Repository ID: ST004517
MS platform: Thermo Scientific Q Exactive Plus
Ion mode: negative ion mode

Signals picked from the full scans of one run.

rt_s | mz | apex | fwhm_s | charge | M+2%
76 | 112.0403 | 7.4e4 | 4 | - | -
76 | 265.0568 | 7.3e4 | 2 | - | -
77 | 182.0459 | 1.7e5 | 5 | - | -
77 | 183.0159 | 1.2e5 | 4 | - | -
77 | 627.1369 | 1.2e5 | 4 | 3 | -
79 | 173.0818 | 2.3e5 | 4 | - | -
79 | 180.0302 | 1.2e5 | 3 | - | -
79 | 144.0665 | 1.9e5 | 5 | - | -
79 | 171.0411 | 1.7e5 | 4 | - | -
79 | 162.0421 | 1.4e5 | 4 | - | -
79 | 170.0459 | 1.2e5 | 6 | - | -
79 | 207.0874 | 8.0e4 | 8 | - | -
80 | 164.0717 | 4.4e5 | 8 | 1 | -
80 | 521.2100 | 8.0e4 | 4 | - | -
81 | 214.0218 | 2.1e5 | 8 | - | -
81 | 316.1037 | 1.7e5 | 4 | - | -
81 | 96.9695 | 1.5e5 | 36 | - | -
81 | 163.0401 | 9.2e4 | 4 | - | -
81 | 248.0540 | 9.0e4 | 4 | - | -
81 | 325.9969 | 7.8e4 | 4 | - | -
81 | 245.1142 | 4.7e5 | 4 | 1 | -
81 | 361.1405 | 2.7e5 | 3 | 1 | -
81 | 383.1221 | 2.4e5 | 3 | 1 | -
81 | 596.1334 | 1.6e5 | 3 | - | -
81 | 231.1350 | 1.5e5 | 4 | - | -
81 | 226.0721 | 1.3e5 | 4 | - | -
81 | 312.0949 | 1.3e5 | 4 | - | -
81 | 331.1511 | 1.1e5 | 4 | - | -
81 | 399.0960 | 1.1e5 | 4 | - | -
81 | 236.0599 | 1.1e5 | 4 | - | -
81 | 320.0748 | 8.8e4 | 4 | - | -
81 | 185.0066 | 8.1e4 | 8 | - | -
82 | 230.0669 | 2.2e5 | 9 | - | -
82 | 360.0204 | 2.0e5 | 4 | - | -
82 | 174.0771 | 1.6e5 | 10 | - | -
82 | 203.1038 | 1.4e5 | 4 | - | -
82 | 532.0783 | 1.4e5 | 4 | 1 | -
82 | 257.0779 | 1.3e5 | 5 | - | -
82 | 261.9416 | 1.1e5 | 10 | - | -
82 | 274.1045 | 8.0e4 | 4 | - | -
83 | 352.0124 | 2.6e5 | 6 | 1 | -
83 | 223.0282 | 1.2e5 | 9 | - | -
84 | 117.0601 | 3.9e5 | 4 | - | -
84 | 257.0156 | 1.0e5 | 12 | - | -
84 | 273.0017 | 3.5e5 | 12 | 1 | -
84 | 259.0038 | 1.2e5 | 12 | - | -
85 | 219.0509 | 2.7e5 | 4 | - | -
85 | 100.0119 | 1.9e5 | 4 | - | -
86 | 117.0126 | 7.0e5 | 7 | - | -
86 | 289.9685 | 1.2e5 | 10 | - | -
87 | 179.0019 | 4.0e5 | 6 | - | -
87 | 547.1811 | 3.3e5 | 5 | 1 | -
87 | 97.4389 | 1.7e5 | 6 | - | -
87 | 258.0313 | 1.6e5 | 11 | - | -
87 | 375.0418 | 1.6e5 | 9 | - | -
87 | 497.1985 | 1.5e5 | 4 | - | -
87 | 565.1076 | 1.3e5 | 4 | - | -
87 | 244.1301 | 9.1e4 | 4 | - | -
87 | 117.0604 | 8.4e5 | 6 | - | -
88 | 585.2144 | 7.2e5 | 3 | 1 | -
88 | 406.9916 | 1.3e5 | 9 | - | -
89 | 147.0298 | 7.9e5 | 5 | - | -
89 | 217.0288 | 3.6e5 | 4 | - | -
89 | 142.0507 | 3.5e5 | 5 | - | -
89 | 238.0719 | 3.1e5 | 10 | - | -
89 | 116.7065 | 2.3e5 | 5 | 3 | -
89 | 117.3324 | 2.1e5 | 6 | - | -
89 | 400.1107 | 1.9e5 | 4 | - | -
89 | 286.9699 | 1.1e5 | 9 | - | -
89 | 390.0707 | 8.8e4 | 3 | - | -
89 | 308.0460 | 8.3e4 | 7 | - | -
89 | 329.9684 | 8.3e4 | 9 | - | -
89 | 310.0411 | 4.7e5 | 10 | 1 | -
89 | 246.0618 | 3.7e5 | 4 | - | -
89 | 296.9730 | 3.5e5 | 10 | - | -
89 | 196.0614 | 2.1e5 | 5 | - | -
89 | 420.0597 | 1.6e5 | 8 | - | -
89 | 285.9619 | 1.2e5 | 8 | - | -
89 | 520.1780 | 1.1e5 | 4 | - | -
89 | 408.9917 | 1.0e5 | 9 | - | -
89 | 97.4400 | 9.8e4 | 8 | - | -
89 | 747.8083 | 9.8e4 | 8 | - | -
90 | 290.0630 | 6.6e5 | 5 | - | -
90 | 391.0193 | 1.8e5 | 10 | - | -
90 | 314.0883 | 1.4e5 | 5 | - | -
90 | 259.0572 | 1.3e5 | 3 | - | -
90 | 94.0297 | 1.1e5 | 4 | - | -
90 | 228.0513 | 1.1e5 | 3 | - | -
90 | 567.6123 | 8.3e4 | 7 | - | -
90 | 100.0041 | 7.5e4 | 142 | - | -
91 | 317.0989 | 4.9e5 | 5 | 1 | -
91 | 273.0728 | 3.2e5 | 5 | 1 | -
91 | 227.0672 | 2.4e5 | 6 | - | -
91 | 214.9963 | 1.1e5 | 10 | - | -
91 | 222.0406 | 7.3e4 | 4 | - | -
91 | 216.9442 | 3.0e5 | 16 | - | -
91 | 257.9473 | 1.6e5 | 15 | - | -
92 | 200.0564 | 3.3e5 | 5 | - | -
92 | 116.9786 | 3.3e5 | 2 | - | -
92 | 173.0930 | 2.6e5 | 4 | - | -
92 | 196.0250 | 1.1e5 | 4 | - | -
92 | 233.9343 | 1.1e5 | 9 | - | -
92 | 261.9416 | 1.0e5 | 6 | - | -
92 | 316.1036 | 7.4e4 | 4 | - | -
92 | 217.1194 | 7.7e4 | 4 | - | -
92 | 224.9520 | 1.6e5 | 16 | - | -
92 | 201.9969 | 1.6e5 | 20 | - | -
92 | 560.8558 | 1.1e5 | 6 | - | -
92 | 189.0405 | 1.1e5 | 6 | - | -
92 | 274.0931 | 9.9e4 | 6 | - | -
93 | 231.0986 | 1.9e5 | 5 | - | -
93 | 205.0717 | 1.3e5 | 7 | - | -
93 | 208.0612 | 8.2e4 | 7 | - | -
94 | 347.0307 | 7.9e4 | 10 | - | -
95 | 96.9601 | 5.3e5 | 15 | - | -
95 | 185.0067 | 8.8e4 | 12 | - | -
95 | 235.0757 | 7.4e4 | 7 | - | -
95 | 161.0455 | 5.3e5 | 6 | - | -
95 | 164.0717 | 3.4e5 | 14 | 1 | -
96 | 147.0663 | 5.5e5 | 6 | 1 | -
96 | 188.0564 | 3.3e5 | 6 | 1 | -
96 | 302.0332 | 3.2e5 | 12 | 1 | -
96 | 432.1200 | 2.1e5 | 12 | 1 | -
96 | 258.0983 | 1.6e5 | 4 | 1 | -
96 | 494.1990 | 1.2e5 | 5 | 1 | -
96 | 221.0667 | 7.6e4 | 6 | - | -
96 | 557.1946 | 7.6e4 | 4 | 1 | -
97 | 229.0354 | 3.7e5 | 5 | 1 | -
97 | 238.0757 | 2.5e5 | 4 | - | -
97 | 181.0368 | 2.2e5 | 5 | - | -
97 | 361.1067 | 2.0e5 | 5 | 1 | 28
97 | 146.9659 | 1.8e5 | 9 | - | -
97 | 259.1299 | 1.7e5 | 13 | 1 | -
97 | 230.0128 | 1.3e5 | 11 | - | -
97 | 281.0990 | 9.9e4 | 8 | - | -
97 | 215.1401 | 9.2e4 | 5 | - | -
97 | 369.1145 | 8.7e4 | 5 | - | -
97 | 198.0745 | 8.2e4 | 5 | - | -
97 | 219.0510 | 8.1e4 | 10 | - | -
98 | 276.0176 | 3.2e5 | 7 | 1 | 8
98 | 153.0323 | 1.9e5 | 5 | - | -
98 | 284.0255 | 1.9e5 | 7 | 1 | 8
98 | 218.1035 | 1.8e5 | 40 | 1 | -
98 | 406.1044 | 9.9e4 | 5 | 1 | -
98 | 214.0722 | 9.8e4 | 8 | 1 | -
98 | 209.0491 | 9.7e4 | 5 | - | -
98 | 275.0099 | 9.2e4 | 7 | - | -
98 | 491.1935 | 7.9e4 | 4 | 1 | -
98 | 266.0895 | 1.1e5 | 5 | - | -
98 | 207.0875 | 1.0e5 | 28 | - | -
100 | 288.1314 | 7.8e4 | 6 | - | -
100 | 235.0721 | 7.5e4 | 5 | - | -
103 | 89.0244 | 7.4e5 | 11 | - | -
103 | 144.0666 | 3.5e5 | 11 | 1 | -
103 | 186.0773 | 3.6e5 | 7 | 1 | -
103 | 228.0991 | 1.5e5 | 6 | 1 | -
103 | 243.0486 | 1.3e5 | 10 | - | -
104 | 237.0994 | 1.8e5 | 6 | 1 | -
105 | 138.0561 | 1.3e5 | 11 | - | -
106 | 188.0930 | 3.4e5 | 5 | 1 | -
107 | 145.0507 | 1.0e5 | 18 | - | -
108 | 270.0621 | 7.6e4 | 8 | 1 | -
109 | 184.0616 | 2.7e5 | 8 | 1 | -
110 | 148.9915 | 7.6e4 | 6 | - | -
111 | 163.0613 | 6.6e5 | 6 | 1 | -
112 | 359.1250 | 1.1e5 | 6 | 1 | -
113 | 89.0245 | 7.1e5 | 13 | - | -
113 | 495.1703 | 1.1e5 | 6 | 1 | -
115 | 330.0693 | 3.8e5 | 7 | 1 | 2
115 | 313.0792 | 1.2e5 | 7 | - | -
115 | 88.9881 | 7.1e5 | 15 | - | -
115 | 103.0401 | 5.4e5 | 12 | 1 | -
116 | 159.0664 | 2.5e5 | 7 | 1 | -
117 | 200.0566 | 1.6e5 | 7 | 1 | -
117 | 283.0686 | 7.0e5 | 7 | 1 | 2
117 | 96.9601 | 3.2e5 | 24 | - | -
118 | 206.0460 | 3.5e5 | 61 | - | -
118 | 201.1247 | 1.3e5 | 7 | 1 | -
119 | 210.0410 | 2.1e5 | 7 | 1 | -
119 | 166.0511 | 4.7e5 | 7 | 1 | -
119 | 211.0726 | 4.7e5 | 7 | 1 | -
123 | 147.0664 | 8.0e5 | 5 | - | -
123 | 144.0667 | 2.4e5 | 14 | - | -
124 | 166.0147 | 8.5e4 | 5 | - | -
124 | 202.0723 | 4.9e5 | 7 | 1 | -
126 | 258.0985 | 1.0e5 | 7 | 1 | -
127 | 146.9661 | 5.4e5 | 8 | - | -
127 | 201.0407 | 2.5e5 | 7 | 1 | -
127 | 241.8991 | 2.3e5 | 26 | - | -
127 | 187.8612 | 1.3e5 | 15 | - | -
127 | 189.8583 | 8.6e4 | 14 | - | -
128 | 89.0245 | 6.7e5 | 9 | - | -
128 | 214.8802 | 2.8e5 | 26 | 1 | 33
128 | 189.0407 | 1.2e5 | 7 | 1 | -
133 | 89.0244 | 6.8e5 | 5 | - | -
133 | 87.0451 | 3.9e5 | 7 | 1 | -
133 | 113.0244 | 7.9e4 | 11 | - | -
134 | 230.9599 | 1.1e5 | 8 | - | -
135 | 165.0306 | 2.5e5 | 27 | - | -
138 | 96.9601 | 2.4e5 | 94 | - | -
